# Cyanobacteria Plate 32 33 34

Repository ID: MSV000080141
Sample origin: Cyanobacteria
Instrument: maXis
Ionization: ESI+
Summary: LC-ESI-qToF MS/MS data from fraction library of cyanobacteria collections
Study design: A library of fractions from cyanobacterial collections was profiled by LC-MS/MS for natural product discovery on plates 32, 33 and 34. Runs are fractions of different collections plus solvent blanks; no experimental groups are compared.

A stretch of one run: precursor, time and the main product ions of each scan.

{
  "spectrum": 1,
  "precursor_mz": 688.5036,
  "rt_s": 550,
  "peaks": [[157.1014, 17], [219.1599, 16], [233.1767, 17], [244.1672, 20], [273.1850, 17], [389.2504, 17], [491.3206, 16], [549.3565, 21], [686.4351, 21], [688.5051, 1000]]
}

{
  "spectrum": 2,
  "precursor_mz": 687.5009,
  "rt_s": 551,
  "peaks": [[117.0905, 39], [175.1329, 39], [200.1641, 161], [233.1727, 40], [389.2483, 43], [533.3416, 26], [607.4000, 42], [683.5504, 37], [684.5488, 50], [687.5022, 1000]]
}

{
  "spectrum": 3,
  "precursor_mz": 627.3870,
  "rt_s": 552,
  "peaks": [[117.0901, 93], [135.0794, 103], [159.1009, 84], [173.1150, 112], [505.3290, 98], [549.3578, 83], [607.4085, 83], [625.0759, 134], [625.4209, 153], [627.3864, 1000]]
}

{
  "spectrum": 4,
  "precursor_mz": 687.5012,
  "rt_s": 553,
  "peaks": [[117.0920, 75], [161.1151, 56], [175.1334, 103], [200.1641, 187], [219.1576, 62], [491.3170, 59], [593.3840, 81], [607.3989, 81], [670.4910, 58], [687.5011, 1000]]
}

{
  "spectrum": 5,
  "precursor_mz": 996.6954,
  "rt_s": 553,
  "peaks": [[115.0746, 518], [117.0924, 409], [173.1158, 628], [175.1328, 438], [217.1391, 459], [219.1585, 453], [231.1590, 399], [993.7272, 397], [994.2166, 457], [996.6948, 1000]]
}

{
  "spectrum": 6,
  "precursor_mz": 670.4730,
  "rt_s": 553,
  "peaks": [[117.0920, 990], [161.1188, 1000], [173.1166, 667], [175.1314, 880], [433.2770, 733], [491.3165, 728], [593.3861, 904], [607.4044, 743], [651.4238, 782], [664.8008, 958]]
}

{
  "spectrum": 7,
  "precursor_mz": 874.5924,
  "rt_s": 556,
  "peaks": [[117.0907, 154], [175.1331, 109], [233.1720, 108], [447.2935, 159], [505.3306, 132], [549.3600, 94], [621.4143, 97], [872.1128, 722], [872.6139, 881], [874.5946, 1000]]
}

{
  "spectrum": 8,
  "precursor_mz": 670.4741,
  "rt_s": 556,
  "peaks": [[117.0907, 1000], [175.1327, 652], [208.1341, 576], [219.1568, 702], [433.2763, 979], [477.3060, 612], [491.3167, 648], [507.4042, 774], [549.3628, 766], [666.4518, 682]]
}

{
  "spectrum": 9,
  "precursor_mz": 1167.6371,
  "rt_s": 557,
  "peaks": [[135.0800, 67], [173.0961, 52], [309.2058, 105], [325.1813, 55], [594.3466, 40], [609.3162, 34], [877.4949, 38], [878.5005, 33], [1163.6981, 48], [1167.6379, 1000]]
}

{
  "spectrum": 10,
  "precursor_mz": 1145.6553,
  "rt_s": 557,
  "peaks": [[135.0808, 548], [173.0963, 329], [309.2061, 1000], [310.2103, 238], [325.1799, 610], [326.1840, 184], [593.3458, 404], [609.3204, 248], [877.4907, 255], [1145.6554, 239]]
}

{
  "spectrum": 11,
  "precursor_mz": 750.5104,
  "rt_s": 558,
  "peaks": [[115.0736, 198], [175.1322, 166], [233.1759, 148], [259.2037, 133], [311.2600, 143], [491.3190, 127], [587.4663, 253], [748.0309, 439], [748.5314, 347], [750.5107, 1000]]
}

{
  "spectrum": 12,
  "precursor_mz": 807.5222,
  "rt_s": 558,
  "peaks": [[172.1148, 76], [333.2057, 76], [415.1894, 282], [416.1916, 160], [497.3061, 197], [498.3134, 106], [551.2819, 107], [719.4323, 82], [805.5098, 318], [807.5243, 1000]]
}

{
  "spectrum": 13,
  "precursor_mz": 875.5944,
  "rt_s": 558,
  "peaks": [[115.0749, 163], [117.0913, 182], [175.1322, 193], [201.1262, 144], [872.1129, 451], [872.6138, 1000], [873.1175, 383], [873.5142, 138], [873.6182, 302], [875.5934, 917]]
}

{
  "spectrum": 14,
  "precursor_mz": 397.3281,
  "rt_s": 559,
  "peaks": [[172.1150, 68], [175.0150, 313], [176.0182, 34], [204.0822, 38], [206.0845, 25], [296.2944, 32], [395.3658, 29], [397.3281, 1000]]
}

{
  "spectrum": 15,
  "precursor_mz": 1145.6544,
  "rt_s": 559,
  "peaks": [[135.0804, 558], [173.0955, 368], [191.1050, 157], [309.2055, 1000], [310.2095, 277], [325.1798, 684], [593.3469, 296], [609.3177, 187], [877.4885, 245], [1145.6561, 201]]
}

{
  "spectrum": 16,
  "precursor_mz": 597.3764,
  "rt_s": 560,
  "peaks": [[133.0845, 114], [327.1994, 84], [331.2101, 44], [549.3553, 48], [577.4675, 224], [578.4694, 138], [579.4767, 45], [594.4951, 102], [595.4925, 165], [597.3751, 1000]]
}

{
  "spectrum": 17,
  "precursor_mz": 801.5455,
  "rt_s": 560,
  "peaks": [[161.1183, 74], [175.1329, 137], [233.1754, 76], [313.2733, 75], [389.2514, 96], [491.3192, 81], [507.4055, 116], [799.0648, 344], [799.5682, 386], [801.5468, 1000]]
}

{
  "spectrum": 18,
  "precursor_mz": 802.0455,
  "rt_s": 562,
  "peaks": [[117.0908, 121], [161.1174, 107], [175.1307, 104], [313.2014, 87], [313.2729, 104], [447.2915, 107], [799.0657, 298], [799.5680, 462], [800.0670, 207], [802.0454, 1000]]
}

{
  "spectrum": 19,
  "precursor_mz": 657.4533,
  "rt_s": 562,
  "peaks": [[117.0909, 655], [161.1163, 681], [173.1150, 900], [233.1754, 699], [433.2792, 1000], [491.3161, 744], [505.3329, 688], [549.3636, 884], [563.3771, 701], [621.4206, 689]]
}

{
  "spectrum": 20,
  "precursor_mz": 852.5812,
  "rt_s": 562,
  "peaks": [[117.0907, 173], [173.1149, 93], [175.1324, 123], [233.1748, 165], [463.1581, 153], [505.3364, 151], [563.3778, 145], [850.0992, 526], [850.6054, 474], [852.5800, 1000]]
}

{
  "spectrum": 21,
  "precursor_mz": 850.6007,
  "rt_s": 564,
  "peaks": [[115.0751, 315], [117.0902, 391], [157.1010, 297], [175.1323, 280], [233.1529, 866], [277.1819, 622], [389.2526, 222], [447.2898, 378], [848.6259, 281], [850.5983, 1000]]
}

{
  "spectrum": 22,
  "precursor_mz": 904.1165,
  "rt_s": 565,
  "peaks": [[117.0909, 138], [161.1167, 144], [173.1180, 126], [175.1324, 155], [233.1762, 128], [563.3748, 119], [901.1353, 580], [901.6418, 550], [902.1359, 315], [904.1151, 1000]]
}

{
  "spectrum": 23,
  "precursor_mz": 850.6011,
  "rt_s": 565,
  "peaks": [[115.0754, 230], [117.0909, 247], [143.1062, 203], [175.1314, 341], [233.1549, 273], [389.2509, 271], [737.5068, 183], [847.6217, 252], [848.1324, 339], [850.6033, 1000]]
}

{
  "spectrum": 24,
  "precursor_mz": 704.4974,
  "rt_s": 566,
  "peaks": [[117.0900, 721], [157.1218, 489], [175.1322, 1000], [208.1361, 511], [233.1766, 777], [237.1649, 461], [491.3183, 446], [505.3350, 498], [700.4736, 479], [700.8009, 441]]
}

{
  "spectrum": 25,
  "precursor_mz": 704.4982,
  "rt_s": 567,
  "peaks": [[115.0764, 856], [117.0905, 987], [173.1162, 846], [175.1338, 1000], [389.2473, 816], [491.3185, 741], [535.3436, 791], [549.3574, 882], [607.4008, 791], [695.4550, 766]]
}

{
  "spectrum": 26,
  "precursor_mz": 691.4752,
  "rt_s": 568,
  "peaks": [[230.1497, 641], [491.3177, 662], [505.3336, 771], [535.3430, 694], [549.3552, 680], [563.3764, 644], [651.4241, 803], [688.5038, 847], [689.5129, 714], [691.4724, 1000]]
}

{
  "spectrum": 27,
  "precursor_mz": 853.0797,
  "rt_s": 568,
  "peaks": [[117.0903, 115], [150.0946, 118], [447.2939, 96], [505.3374, 102], [621.4237, 105], [665.4533, 100], [850.0969, 562], [850.5999, 529], [851.1027, 368], [853.0796, 1000]]
}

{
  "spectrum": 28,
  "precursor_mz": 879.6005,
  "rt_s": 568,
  "peaks": [[113.0606, 39], [115.0749, 61], [160.0763, 50], [173.1174, 41], [216.1416, 1000], [217.1452, 156], [218.1378, 54], [875.0880, 47], [875.6499, 42], [879.6019, 415]]
}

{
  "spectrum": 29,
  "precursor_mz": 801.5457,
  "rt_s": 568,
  "peaks": [[117.0903, 167], [275.2005, 109], [313.2733, 140], [331.2110, 116], [389.2504, 115], [423.3423, 113], [603.4636, 122], [799.0638, 362], [799.5703, 327], [801.5458, 1000]]
}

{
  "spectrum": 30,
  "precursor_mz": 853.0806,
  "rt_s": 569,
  "peaks": [[175.1302, 100], [208.1337, 75], [433.2766, 70], [447.2901, 69], [491.3180, 99], [607.3990, 87], [850.1020, 409], [850.6059, 442], [851.1036, 275], [853.0817, 1000]]
}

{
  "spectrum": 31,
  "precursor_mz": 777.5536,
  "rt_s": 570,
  "peaks": [[115.0746, 234], [117.0904, 446], [161.1178, 254], [175.1318, 527], [233.1737, 278], [774.5681, 267], [775.0801, 250], [775.5181, 276], [775.8404, 306], [777.5571, 1000]]
}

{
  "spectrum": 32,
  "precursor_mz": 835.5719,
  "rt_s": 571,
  "peaks": [[216.1422, 1000], [217.1446, 150], [218.1376, 55], [835.5731, 177]]
}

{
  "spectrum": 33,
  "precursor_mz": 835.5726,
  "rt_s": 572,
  "peaks": [[160.0802, 27], [216.1425, 1000], [217.1446, 131], [218.1379, 41], [831.6257, 21], [835.5730, 318]]
}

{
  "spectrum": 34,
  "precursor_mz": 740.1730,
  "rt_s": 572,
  "peaks": [[103.0750, 350], [117.0897, 373], [175.1315, 409], [219.1596, 353], [433.2755, 454], [549.3604, 346], [593.3851, 340], [732.8528, 335], [734.5026, 554], [740.1735, 1000]]
}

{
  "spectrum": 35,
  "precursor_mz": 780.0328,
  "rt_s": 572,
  "peaks": [[117.0901, 172], [161.1170, 171], [175.1319, 178], [389.2505, 154], [491.3177, 133], [505.3345, 138], [777.0496, 365], [777.5557, 764], [778.0549, 206], [780.0331, 1000]]
}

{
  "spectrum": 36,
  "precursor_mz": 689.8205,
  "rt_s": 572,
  "peaks": [[117.0909, 650], [175.1323, 483], [389.2516, 523], [447.2922, 1000], [491.3156, 689], [549.3596, 744], [607.4056, 429], [651.4248, 561], [686.1301, 758], [687.5054, 554]]
}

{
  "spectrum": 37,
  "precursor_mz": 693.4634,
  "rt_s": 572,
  "peaks": [[117.0911, 195], [433.2721, 229], [491.3206, 153], [607.4005, 225], [685.7966, 322], [686.1302, 181], [691.1396, 293], [691.4727, 355], [691.8091, 217], [693.4609, 1000]]
}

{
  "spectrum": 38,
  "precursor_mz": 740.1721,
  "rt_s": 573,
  "peaks": [[117.0894, 471], [161.1170, 498], [175.1322, 441], [389.2486, 589], [491.3217, 437], [593.3841, 402], [607.4003, 575], [665.4450, 457], [738.5226, 480], [740.1721, 1000]]
}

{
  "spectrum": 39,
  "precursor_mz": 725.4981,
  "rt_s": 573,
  "peaks": [[115.0752, 830], [143.1076, 670], [161.1160, 711], [173.1153, 650], [433.2757, 697], [447.2918, 641], [549.3578, 714], [695.4534, 665], [719.8182, 636], [725.4978, 1000]]
}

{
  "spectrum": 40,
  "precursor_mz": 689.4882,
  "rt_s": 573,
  "peaks": [[161.1169, 779], [175.1329, 1000], [389.2493, 997], [419.2605, 531], [447.2910, 700], [491.3182, 572], [549.3622, 777], [665.4417, 750], [685.7964, 723], [687.4995, 613]]
}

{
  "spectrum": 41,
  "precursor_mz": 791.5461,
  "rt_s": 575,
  "peaks": [[216.1426, 1000], [217.1450, 122], [218.1381, 37], [791.5480, 152]]
}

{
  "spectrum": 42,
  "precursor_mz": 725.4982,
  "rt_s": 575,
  "peaks": [[115.0760, 368], [117.0900, 521], [161.1166, 529], [175.1325, 597], [491.3177, 460], [505.3356, 448], [665.4451, 452], [709.4709, 480], [719.4889, 424], [725.5004, 1000]]
}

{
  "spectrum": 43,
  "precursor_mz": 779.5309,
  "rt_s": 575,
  "peaks": [[101.0600, 102], [117.0903, 109], [175.1328, 111], [775.5115, 188], [775.8512, 139], [776.1779, 188], [776.5213, 118], [777.0522, 411], [777.5544, 455], [779.5299, 1000]]
}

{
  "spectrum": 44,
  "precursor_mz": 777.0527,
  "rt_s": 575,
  "peaks": [[175.1340, 253], [216.1424, 864], [233.1761, 256], [433.2756, 235], [773.8615, 293], [774.1938, 209], [774.5272, 339], [774.5693, 291], [775.5159, 661], [777.0529, 1000]]
}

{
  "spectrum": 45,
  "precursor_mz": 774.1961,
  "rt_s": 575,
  "peaks": [[117.0905, 324], [147.1020, 196], [175.1332, 319], [216.1418, 1000], [217.1434, 192], [219.1557, 194], [491.3206, 216], [505.3314, 232], [772.5313, 196], [774.1915, 291]]
}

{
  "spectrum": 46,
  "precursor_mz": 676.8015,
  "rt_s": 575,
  "peaks": [[117.0914, 715], [173.1157, 1000], [175.1325, 945], [219.1582, 873], [433.2761, 748], [447.2908, 780], [491.3172, 888], [505.3335, 670], [607.3993, 852], [665.4427, 875]]
}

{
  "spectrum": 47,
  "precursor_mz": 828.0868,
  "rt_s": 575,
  "peaks": [[101.0593, 192], [117.0912, 379], [175.1311, 547], [433.2793, 291], [824.5463, 282], [824.8912, 229], [825.2085, 193], [825.6087, 300], [826.1087, 254], [828.0847, 1000]]
}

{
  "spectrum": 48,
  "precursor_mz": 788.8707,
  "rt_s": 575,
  "peaks": [[216.1422, 1000], [217.1449, 82], [218.1368, 21], [786.5917, 105]]
}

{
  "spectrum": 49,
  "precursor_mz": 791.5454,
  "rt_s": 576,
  "peaks": [[160.0788, 33], [216.1422, 1000], [217.1448, 111], [218.1380, 32], [791.5462, 149]]
}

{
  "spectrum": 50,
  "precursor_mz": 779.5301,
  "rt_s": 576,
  "peaks": [[175.1329, 77], [216.1401, 92], [687.5029, 87], [775.5081, 98], [775.8455, 155], [776.1837, 159], [776.5115, 99], [777.0511, 360], [777.5530, 243], [779.5289, 1000]]
}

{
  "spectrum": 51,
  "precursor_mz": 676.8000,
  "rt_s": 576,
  "peaks": [[117.0914, 712], [175.1331, 1000], [389.2555, 601], [433.2748, 769], [447.2922, 685], [505.3345, 742], [549.3577, 743], [607.4011, 700], [665.4440, 919], [676.8018, 839]]
}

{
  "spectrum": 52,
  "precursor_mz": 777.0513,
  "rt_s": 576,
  "peaks": [[117.0900, 259], [175.1324, 347], [216.1407, 736], [233.1754, 261], [535.3494, 243], [773.8600, 393], [774.1948, 545], [774.5306, 512], [775.5106, 928], [777.0516, 1000]]
}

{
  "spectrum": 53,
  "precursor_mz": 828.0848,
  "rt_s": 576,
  "peaks": [[101.0595, 169], [117.0912, 226], [161.1157, 169], [175.1317, 388], [233.1752, 175], [824.5438, 195], [824.8807, 256], [825.6090, 165], [826.1088, 252], [828.0900, 1000]]
}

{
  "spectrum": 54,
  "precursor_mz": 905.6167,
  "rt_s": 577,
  "peaks": [[117.0898, 37], [219.1583, 28], [593.3892, 27], [901.1434, 41], [901.6526, 187], [902.1447, 50], [902.6533, 103], [903.6141, 512], [904.1142, 434], [905.6154, 1000]]
}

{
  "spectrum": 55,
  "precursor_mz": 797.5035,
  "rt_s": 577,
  "peaks": [[173.1133, 168], [175.1338, 262], [216.1391, 233], [217.1441, 315], [218.1380, 173], [313.2723, 162], [581.3605, 205], [607.3820, 395], [794.5355, 153], [797.5011, 1000]]
}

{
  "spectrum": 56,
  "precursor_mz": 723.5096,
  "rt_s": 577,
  "peaks": [[117.0913, 599], [161.1173, 614], [173.1165, 611], [433.2784, 1000], [491.3183, 669], [549.3608, 771], [607.4021, 601], [709.4669, 576], [719.8116, 872], [723.5054, 907]]
}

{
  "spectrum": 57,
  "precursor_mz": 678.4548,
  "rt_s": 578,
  "peaks": [[117.0908, 130], [173.1188, 152], [175.1342, 162], [219.1572, 121], [433.2781, 197], [505.3376, 127], [549.3580, 144], [607.4043, 134], [676.4673, 182], [678.4521, 1000]]
}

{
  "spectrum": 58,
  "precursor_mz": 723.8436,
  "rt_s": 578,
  "peaks": [[115.0752, 870], [161.1164, 831], [175.1326, 906], [505.3310, 765], [549.3588, 951], [607.4004, 776], [651.4288, 879], [719.4916, 958], [719.8246, 1000], [721.4744, 812]]
}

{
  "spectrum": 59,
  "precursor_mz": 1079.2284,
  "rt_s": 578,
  "peaks": [[115.0735, 175], [150.0941, 192], [161.1168, 390], [173.1173, 224], [179.1160, 173], [219.1579, 188], [1076.2455, 352], [1076.7528, 412], [1077.2577, 263], [1079.2312, 1000]]
}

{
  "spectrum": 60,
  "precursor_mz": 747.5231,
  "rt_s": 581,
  "peaks": [[115.0760, 75], [117.0908, 143], [173.1185, 77], [175.1339, 78], [216.1421, 1000], [217.1444, 129], [218.1380, 99], [447.2967, 109], [651.4252, 115], [747.5224, 764]]
}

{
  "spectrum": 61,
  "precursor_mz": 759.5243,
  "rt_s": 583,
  "peaks": [[103.0743, 236], [117.0910, 261], [175.1321, 425], [219.1555, 282], [607.4006, 236], [709.4608, 251], [755.5389, 236], [757.5173, 1000], [758.0190, 874], [759.5203, 377]]
}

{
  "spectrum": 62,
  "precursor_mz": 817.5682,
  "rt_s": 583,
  "peaks": [[117.0906, 58], [175.1330, 51], [219.1614, 39], [233.1748, 45], [237.1574, 38], [266.1782, 47], [607.4152, 38], [813.6104, 64], [814.6166, 62], [817.5651, 1000]]
}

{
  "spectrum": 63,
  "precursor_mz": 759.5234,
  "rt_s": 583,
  "peaks": [[117.0926, 181], [157.1235, 151], [161.1169, 279], [175.1332, 246], [219.1584, 177], [433.2804, 241], [491.3203, 256], [757.5196, 1000], [758.0182, 662], [759.5220, 299]]
}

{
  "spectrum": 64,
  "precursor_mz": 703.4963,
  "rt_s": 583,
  "peaks": [[117.0912, 93], [161.1164, 166], [173.1171, 108], [175.1317, 87], [219.1585, 158], [233.1751, 100], [277.1990, 106], [651.4263, 83], [701.5140, 93], [703.4985, 1000]]
}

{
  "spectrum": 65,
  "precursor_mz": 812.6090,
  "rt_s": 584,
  "peaks": [[117.0901, 52], [175.1319, 64], [233.1749, 67], [291.2156, 49], [808.5455, 60], [809.0529, 95], [809.5499, 51], [809.8707, 57], [810.5366, 96], [812.6084, 1000]]
}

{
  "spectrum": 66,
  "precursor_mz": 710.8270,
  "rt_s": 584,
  "peaks": [[161.1163, 881], [175.1317, 714], [231.1588, 516], [375.2359, 595], [491.3163, 681], [549.3600, 777], [607.4030, 838], [703.4964, 544], [708.4505, 875], [710.8223, 1000]]
}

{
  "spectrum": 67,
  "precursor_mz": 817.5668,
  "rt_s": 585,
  "peaks": [[117.0898, 70], [175.1316, 46], [186.1218, 37], [219.1594, 50], [266.1787, 40], [277.2039, 41], [665.4341, 51], [813.6116, 48], [814.6168, 44], [817.5650, 1000]]
}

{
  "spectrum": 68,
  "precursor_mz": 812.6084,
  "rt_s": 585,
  "peaks": [[117.0907, 92], [175.1335, 65], [219.1598, 90], [808.5536, 143], [809.0534, 188], [809.5445, 99], [809.8666, 152], [810.0530, 65], [810.1999, 112], [812.6111, 1000]]
}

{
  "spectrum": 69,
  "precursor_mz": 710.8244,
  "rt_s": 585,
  "peaks": [[117.0920, 508], [161.1166, 416], [175.1327, 326], [433.2760, 337], [491.3210, 361], [505.3355, 359], [549.3581, 439], [651.4280, 376], [708.4482, 590], [710.8237, 1000]]
}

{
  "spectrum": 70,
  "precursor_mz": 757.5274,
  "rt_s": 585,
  "peaks": [[161.1179, 236], [175.1330, 209], [447.2914, 149], [549.3594, 153], [607.4000, 144], [651.4333, 162], [753.5061, 219], [755.0419, 249], [755.5416, 221], [757.5198, 1000]]
}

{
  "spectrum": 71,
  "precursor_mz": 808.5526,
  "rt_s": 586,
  "peaks": [[117.0904, 362], [175.1325, 365], [205.1405, 158], [549.3605, 177], [805.5017, 206], [806.0710, 361], [806.4989, 151], [806.5701, 709], [806.8975, 298], [808.5508, 1000]]
}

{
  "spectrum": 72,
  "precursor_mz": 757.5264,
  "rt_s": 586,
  "peaks": [[115.0752, 208], [117.0903, 186], [175.1321, 257], [219.1588, 186], [505.3320, 181], [593.3876, 182], [753.4958, 190], [755.0366, 336], [755.5364, 310], [757.5186, 1000]]
}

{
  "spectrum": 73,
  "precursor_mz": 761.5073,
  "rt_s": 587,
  "peaks": [[593.3860, 233], [651.4248, 277], [709.4755, 273], [753.5015, 286], [757.5172, 490], [758.0206, 580], [759.1841, 662], [759.5187, 542], [759.8550, 541], [761.5081, 1000]]
}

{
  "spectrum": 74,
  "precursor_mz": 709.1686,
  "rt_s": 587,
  "peaks": [[117.0917, 831], [161.1174, 755], [389.2516, 652], [447.2917, 871], [491.3174, 875], [549.3589, 718], [607.4010, 812], [651.4282, 1000], [703.4977, 773], [709.1709, 861]]
}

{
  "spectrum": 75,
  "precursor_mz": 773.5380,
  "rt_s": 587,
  "peaks": [[117.0897, 29], [161.1165, 52], [219.1574, 26], [491.3188, 31], [563.3845, 26], [593.3823, 25], [769.5835, 76], [770.5876, 40], [771.5316, 29], [773.5385, 1000]]
}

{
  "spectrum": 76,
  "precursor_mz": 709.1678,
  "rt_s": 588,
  "peaks": [[115.0752, 683], [175.1323, 708], [375.2332, 604], [389.2492, 751], [491.3186, 735], [505.3337, 629], [549.3601, 1000], [607.4033, 794], [704.8116, 610], [709.1736, 625]]
}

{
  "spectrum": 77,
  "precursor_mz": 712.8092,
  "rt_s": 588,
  "peaks": [[491.3185, 177], [549.3582, 155], [607.4015, 146], [704.8079, 139], [705.1411, 163], [705.4750, 136], [710.4855, 456], [710.8208, 432], [711.1548, 248], [712.8072, 1000]]
}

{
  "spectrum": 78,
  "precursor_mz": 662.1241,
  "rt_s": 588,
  "peaks": [[175.1319, 225], [389.2515, 259], [447.2919, 264], [491.3192, 208], [505.3325, 273], [549.3587, 310], [563.3752, 279], [607.4026, 311], [659.4708, 1000], [660.4736, 556]]
}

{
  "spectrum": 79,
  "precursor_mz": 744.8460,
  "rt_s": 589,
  "peaks": [[161.1169, 771], [173.1184, 652], [175.1323, 882], [219.1572, 719], [233.1741, 886], [491.3192, 781], [607.4024, 616], [651.4244, 675], [709.4691, 761], [744.8434, 1000]]
}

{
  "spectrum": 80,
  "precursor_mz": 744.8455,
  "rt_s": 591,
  "peaks": [[103.0751, 426], [117.0910, 740], [175.1315, 542], [219.1591, 402], [375.2343, 551], [491.3148, 437], [549.3589, 449], [607.4017, 433], [651.4246, 438], [744.8451, 1000]]
}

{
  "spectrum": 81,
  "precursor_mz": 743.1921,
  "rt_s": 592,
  "peaks": [[115.0764, 627], [117.0916, 729], [173.1161, 596], [175.1317, 679], [491.3176, 1000], [535.3422, 565], [549.3566, 822], [593.3848, 637], [651.4279, 586], [709.4689, 745]]
}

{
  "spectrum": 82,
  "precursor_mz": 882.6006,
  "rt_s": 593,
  "peaks": [[117.0924, 264], [147.1005, 191], [175.1323, 196], [447.2929, 166], [505.3303, 132], [879.1235, 377], [879.6208, 629], [880.1246, 308], [880.6237, 235], [882.6005, 1000]]
}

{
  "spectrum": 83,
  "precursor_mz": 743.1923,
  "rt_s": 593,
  "peaks": [[117.0919, 572], [161.1176, 720], [233.1743, 577], [389.2521, 582], [491.3169, 1000], [549.3594, 787], [593.3879, 663], [665.4436, 591], [709.4713, 575], [743.1897, 727]]
}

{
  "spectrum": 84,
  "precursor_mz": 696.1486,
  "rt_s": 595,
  "peaks": [[117.0914, 809], [175.1328, 798], [219.1590, 584], [233.1736, 658], [447.2931, 727], [491.3207, 903], [549.3625, 702], [607.4016, 1000], [619.4036, 567], [665.4456, 590]]
}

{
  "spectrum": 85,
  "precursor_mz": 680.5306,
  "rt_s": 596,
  "peaks": [[115.0745, 121], [117.0918, 91], [157.1208, 131], [161.1165, 95], [173.1158, 78], [175.1315, 125], [219.1602, 87], [678.1118, 88], [678.4485, 80], [680.5319, 1000]]
}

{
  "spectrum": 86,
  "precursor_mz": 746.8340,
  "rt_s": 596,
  "peaks": [[117.0920, 190], [175.1324, 174], [233.1732, 180], [589.4757, 183], [743.1984, 159], [743.5204, 180], [744.5145, 581], [744.8452, 512], [745.1788, 373], [746.8328, 1000]]
}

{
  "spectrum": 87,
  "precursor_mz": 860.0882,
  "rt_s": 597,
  "peaks": [[117.0906, 140], [175.1355, 119], [179.1163, 127], [233.1743, 106], [466.5300, 230], [856.5754, 101], [857.1072, 445], [857.6141, 462], [858.1114, 364], [860.0885, 1000]]
}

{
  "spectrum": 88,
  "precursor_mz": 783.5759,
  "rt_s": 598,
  "peaks": [[301.1415, 69], [393.2994, 1000], [394.3024, 225], [395.3047, 27], [413.2674, 550], [414.2703, 123]]
}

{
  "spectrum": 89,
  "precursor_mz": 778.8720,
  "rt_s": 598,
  "peaks": [[117.0910, 54], [149.0234, 71], [161.1174, 54], [175.1338, 55], [233.1740, 55], [371.3162, 106], [391.2873, 50], [393.2987, 1000], [413.2672, 487], [778.8667, 63]]
}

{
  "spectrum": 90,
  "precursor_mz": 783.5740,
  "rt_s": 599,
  "peaks": [[301.1420, 59], [393.2979, 1000], [394.3006, 170], [395.3029, 40], [413.2660, 561], [414.2702, 136], [589.4822, 49], [780.1836, 41], [780.5201, 40], [780.8546, 54]]
}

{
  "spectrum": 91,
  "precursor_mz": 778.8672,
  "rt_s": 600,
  "peaks": [[117.0903, 287], [173.1153, 240], [175.1315, 288], [393.2977, 1000], [413.2648, 397], [491.3175, 265], [651.4274, 265], [753.4972, 229], [777.2122, 343], [778.8674, 821]]
}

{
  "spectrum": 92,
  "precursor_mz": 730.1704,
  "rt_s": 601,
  "peaks": [[173.1158, 245], [175.1327, 208], [219.1575, 207], [338.2829, 252], [491.3173, 224], [549.3580, 253], [593.3831, 225], [607.3997, 200], [728.5849, 1000], [730.1677, 519]]
}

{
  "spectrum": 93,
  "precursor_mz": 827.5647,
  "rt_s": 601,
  "peaks": [[115.0742, 486], [147.1008, 422], [161.1163, 444], [175.1338, 588], [433.2738, 321], [651.4227, 306], [709.4643, 392], [825.5751, 394], [825.9093, 1000], [827.5632, 972]]
}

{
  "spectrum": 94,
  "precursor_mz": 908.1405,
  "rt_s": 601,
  "peaks": [[115.0752, 246], [117.0907, 273], [147.1035, 221], [161.1173, 341], [173.1159, 272], [175.1319, 357], [233.1750, 295], [321.2259, 224], [906.1614, 388], [908.1416, 1000]]
}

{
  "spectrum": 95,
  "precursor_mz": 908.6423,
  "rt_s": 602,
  "peaks": [[117.0916, 194], [161.1171, 229], [173.1172, 437], [175.1326, 254], [186.1222, 287], [233.1735, 300], [447.2927, 183], [906.1608, 240], [906.6630, 214], [908.6438, 1000]]
}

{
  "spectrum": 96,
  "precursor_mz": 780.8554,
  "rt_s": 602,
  "peaks": [[175.1346, 177], [393.2975, 1000], [394.2996, 126], [413.2658, 453], [491.3188, 111], [777.5518, 125], [778.5306, 378], [778.8702, 256], [779.2035, 273], [780.8547, 481]]
}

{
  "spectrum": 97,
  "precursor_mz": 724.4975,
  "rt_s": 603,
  "peaks": [[115.0740, 1000], [117.0911, 703], [173.1167, 629], [175.1334, 785], [433.2763, 542], [447.2910, 506], [491.3176, 553], [549.3592, 517], [607.4017, 476], [651.4283, 560]]
}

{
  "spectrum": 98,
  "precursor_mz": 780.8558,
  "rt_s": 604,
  "peaks": [[115.0758, 158], [393.2978, 1000], [394.3017, 183], [413.2652, 352], [491.3164, 199], [777.2161, 177], [778.5362, 445], [778.8690, 372], [779.2017, 392], [780.8550, 640]]
}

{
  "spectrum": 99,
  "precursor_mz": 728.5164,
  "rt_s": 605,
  "peaks": [[117.0903, 969], [161.1173, 671], [175.1330, 1000], [447.2945, 865], [491.3181, 842], [549.3628, 835], [651.4286, 709], [724.1631, 667], [724.4943, 748], [728.5156, 964]]
}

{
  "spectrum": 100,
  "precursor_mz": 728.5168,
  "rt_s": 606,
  "peaks": [[175.1333, 485], [389.2510, 510], [491.3201, 508], [505.3334, 546], [549.3611, 500], [607.4033, 537], [722.8444, 546], [724.1564, 604], [724.4930, 568], [728.5200, 1000]]
}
